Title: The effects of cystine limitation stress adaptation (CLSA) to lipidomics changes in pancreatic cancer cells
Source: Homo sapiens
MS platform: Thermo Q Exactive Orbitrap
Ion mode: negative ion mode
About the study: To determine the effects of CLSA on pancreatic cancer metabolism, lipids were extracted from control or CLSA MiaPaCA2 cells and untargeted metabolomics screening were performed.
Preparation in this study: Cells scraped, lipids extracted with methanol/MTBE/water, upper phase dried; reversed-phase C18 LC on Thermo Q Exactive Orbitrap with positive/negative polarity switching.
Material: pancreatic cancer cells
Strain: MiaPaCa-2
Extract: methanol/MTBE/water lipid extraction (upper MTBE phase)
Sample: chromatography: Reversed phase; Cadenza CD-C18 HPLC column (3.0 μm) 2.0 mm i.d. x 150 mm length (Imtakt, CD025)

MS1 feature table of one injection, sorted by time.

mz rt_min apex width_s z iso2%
894.9503 27.34 1.6e5 68 - -
276.9919 27.34 1.4e5 281 - -
594.9645 27.34 1.3e5 33 - -
694.6758 27.34 1.2e5 14 - -
469.0299 27.34 1.0e5 314 - -
694.9614 27.34 9.4e4 38 - -
844.9540 27.34 9.4e4 107 - -
473.0052 27.34 8.1e4 22 - -
1044.9400 27.34 7.3e4 63 - -
417.0174 27.34 6.6e4 157 - -
473.2829 27.34 6.2e4 48 - -
958.7553 27.34 6.0e4 11 - -
253.0108 27.34 5.8e4 63 - -
241.1814 27.34 5.8e4 84 - -
313.2389 27.34 5.7e4 268 - -
344.9796 27.37 2.2e5 258 - -
494.9700 27.37 1.0e5 148 - -
433.0122 27.37 5.9e4 61 - -
711.4831 27.42 4.8e5 11 2 -
238.9789 27.42 8.3e4 68 - -
768.7145 27.46 4.3e5 11 - -
724.4904 27.46 3.4e5 11 - -
930.7582 27.46 1.4e5 11 - -
187.9426 27.46 9.3e4 21 - -
633.6585 27.46 5.9e4 21 - -
1385.9473 27.52 4.4e5 11 1 -
358.9954 27.52 7.6e4 294 - -
173.0099 27.52 7.0e4 19 - -
267.0102 27.52 6.6e4 14 - -
381.0193 27.52 5.5e4 45 - -
248.9608 27.55 2.4e5 13 - -
736.6863 27.55 9.7e4 16 - -
972.7711 27.61 2.1e5 9 - -
708.6918 27.61 1.4e5 8 - -
904.7433 27.61 1.1e5 10 - -
353.0048 27.61 6.7e4 55 - -
1013.8330 27.64 4.8e5 6 1 -
544.9664 27.64 8.4e4 90 - -
155.5586 27.64 7.4e4 8 - -
798.7251 27.64 6.0e4 8 - -
699.4830 27.68 4.7e5 17 2 -
686.9770 27.68 1.1e5 6 - -
794.9558 27.68 6.7e4 132 - -
946.7557 27.71 1.5e5 10 1 -
661.6890 27.71 1.4e5 14 1 -
1347.9342 27.74 2.4e5 10 1 46
902.5646 27.77 1.7e5 7 - -
750.7043 27.77 1.0e5 7 - -
1387.9626 27.83 1.9e5 10 1 -
257.9394 27.87 4.3e5 12 - -
248.9608 27.87 2.2e5 10 - -
259.9362 27.87 1.5e5 12 - -
173.0100 27.87 5.9e4 10 - -
288.9755 27.90 5.8e4 40 - -
1362.9505 27.90 5.6e4 9 - -
1093.8972 27.94 6.1e4 10 - -
804.5809 27.98 2.8e5 9 - -
726.5063 27.98 2.6e5 9 2 -
700.4909 27.98 2.6e5 7 - -
694.6399 27.98 1.2e5 8 - -
1067.8818 27.98 1.0e5 12 1 -
796.7451 27.98 8.1e4 11 - -
713.4986 28.00 3.3e5 12 2 -
752.7195 28.05 5.7e4 9 - -
232.9315 28.12 9.5e4 42 - -
285.0008 28.12 7.0e4 28 - -
317.0072 28.12 6.2e4 30 - -
875.7411 28.16 4.1e5 9 1 -
901.7562 28.16 3.1e5 11 1 17
927.7710 28.16 1.6e5 13 1 -
161.0464 28.16 1.6e5 29 - -
146.9670 28.16 8.2e4 9 - -
213.0386 28.16 8.1e4 13 - -
189.0412 28.16 5.7e4 42 - -
445.0319 28.16 5.5e4 68 - -
1389.9777 28.18 9.4e4 9 1 -
849.7266 28.21 1.3e5 7 - -
267.0103 28.21 6.7e4 24 - -
1121.9264 28.23 8.1e4 10 1 -
953.7888 28.27 9.9e4 12 1 -
714.5066 28.27 9.2e4 8 - -
187.9426 28.27 8.9e4 30 - -
920.5548 28.30 3.4e5 9 - -
1095.9111 28.34 1.8e5 11 1 28
1377.9788 28.38 3.7e5 7 1 -
1069.8969 28.38 1.1e5 8 - -
929.7869 28.45 4.1e5 10 1 24
839.7207 28.45 1.0e5 8 - -
955.8039 28.48 6.5e4 23 1 -
305.1610 28.51 6.5e4 100 - -
293.1761 28.51 6.2e4 255 - -
981.8182 28.55 6.3e4 9 - -
255.2333 28.59 5.9e4 253 - -
1123.9425 28.62 1.3e5 11 1 -
433.0486 28.62 5.9e4 219 - -
423.0081 28.68 8.1e4 312 - -
191.0145 28.68 5.9e4 54 - -
1097.9272 28.73 1.8e5 8 1 -
957.8201 28.73 1.3e5 10 1 -
154.9971 28.73 6.0e4 110 - -
931.8026 28.81 3.3e5 11 1 22
213.0387 28.81 2.2e5 83 - -
227.0541 28.81 1.3e5 28 - -
241.0334 28.81 9.9e4 81 - -
212.9798 28.81 9.8e4 131 - -
419.0330 28.81 9.0e4 157 - -
154.9752 28.84 7.7e4 66 - -
368.9997 28.84 6.3e4 237 - -
186.1143 28.84 5.7e4 160 - -
905.7874 28.91 5.5e5 8 1 -
303.0078 29.19 6.4e4 153 - -
230.0289 29.23 1.0e5 61 - -
326.9891 29.33 7.5e4 240 - -
257.0059 29.40 5.9e4 215 - -
157.0126 29.45 6.6e4 113 - -
146.9670 29.90 6.6e5 21 - -
197.9639 29.94 2.8e5 140 - -
229.9698 29.94 7.1e4 81 - -
225.8979 29.98 7.6e4 37 - -
557.8355 29.98 5.8e4 21 - -
1017.9127 30.05 1.0e5 8 - -
170.9451 30.30 6.1e4 23 - -
557.8351 30.38 1.2e5 14 - -
515.7870 30.38 7.6e4 26 - -
539.7873 30.38 7.0e4 26 - -
426.9243 30.46 8.9e4 12 - -
387.1521 30.46 5.7e4 26 - -
242.1766 30.49 8.0e4 257 - -
243.9533 30.77 5.9e4 59 - -
199.1095 30.85 6.5e4 146 - -
153.1043 30.89 8.1e4 136 - -
240.9292 30.89 7.9e4 145 - -
458.8686 30.93 6.3e4 93 - -
238.9321 31.09 2.5e5 149 - -
226.9632 31.12 5.9e4 59 - -
391.8973 31.16 6.4e4 57 - -
322.8934 31.16 6.1e4 90 - -
218.9892 31.19 6.3e4 180 - -
151.0886 31.23 1.5e5 148 - -
323.9098 31.23 8.4e4 71 - -
264.9916 31.41 8.1e4 176 - -
390.8812 31.41 6.1e4 66 - -
374.9072 31.45 2.7e5 108 - -
213.0160 31.45 1.0e5 97 - -
225.1138 31.45 6.1e4 48 - -
308.9165 31.48 1.2e5 107 - -
417.9001 31.48 5.9e4 71 - -
165.1041 31.52 8.9e4 150 - -
376.9040 31.55 8.2e4 95 - -
459.8849 31.55 6.0e4 69 - -
215.1657 31.55 5.9e4 118 - -
306.9194 31.57 3.4e5 126 - -
152.0363 31.57 7.9e4 143 - -
389.0060 31.57 5.6e4 71 - -
526.8559 31.57 5.5e4 49 - -
243.1968 31.61 8.0e4 165 - -
200.9988 31.61 6.4e4 182 - -
512.8791 31.61 5.7e4 52 - -
333.9385 31.63 3.3e5 139 - -
442.8948 31.63 2.5e5 88 - -
476.8767 31.63 1.5e5 150 - -
481.4268 31.63 7.0e4 79 - -
255.1241 31.63 5.7e4 58 - -
417.2139 31.67 6.1e4 48 - -
593.2831 31.67 5.9e4 34 - -
478.8740 31.71 8.6e4 34 - -
444.8916 31.71 7.4e4 86 - -
609.5608 31.71 6.4e4 86 - -
421.1724 31.71 6.3e4 24 - -
472.8828 31.77 1.1e5 64 - -
379.2692 31.77 7.5e4 95 - -
216.0136 31.77 7.2e4 313 - -
332.2811 31.77 7.0e4 81 - -
689.8539 31.77 5.9e4 10 - -
297.2438 31.80 1.1e5 30 - -
165.0202 31.80 7.0e4 51 - -
290.1330 31.80 5.6e4 26 - -
257.9394 31.84 5.5e5 114 - -
265.9507 31.84 2.1e5 123 - -
335.1353 31.84 1.2e5 25 - -
409.3118 31.84 8.6e4 90 - -
311.2020 31.84 8.3e4 54 - -
485.8875 31.84 7.9e4 77 - -
285.0981 31.84 6.5e4 24 - -
150.0569 31.84 6.2e4 31 - -
620.8600 31.84 6.0e4 22 - -
567.2675 31.84 5.9e4 12 - -
259.9362 31.88 1.7e5 115 - -
447.2242 31.88 1.2e5 41 - -
367.2649 31.88 1.1e5 95 - -
150.0028 31.88 9.9e4 376 - -
379.1615 31.88 9.6e4 46 - -
389.1459 31.88 8.2e4 22 - -
233.1035 31.88 8.1e4 258 - -
421.2088 31.88 7.5e4 29 - -
375.2029 31.88 6.5e4 31 - -
387.2030 31.88 6.2e4 42 - -
331.1766 31.88 6.1e4 33 - -
465.1984 31.88 5.8e4 59 - -
362.1543 31.88 5.7e4 37 - -
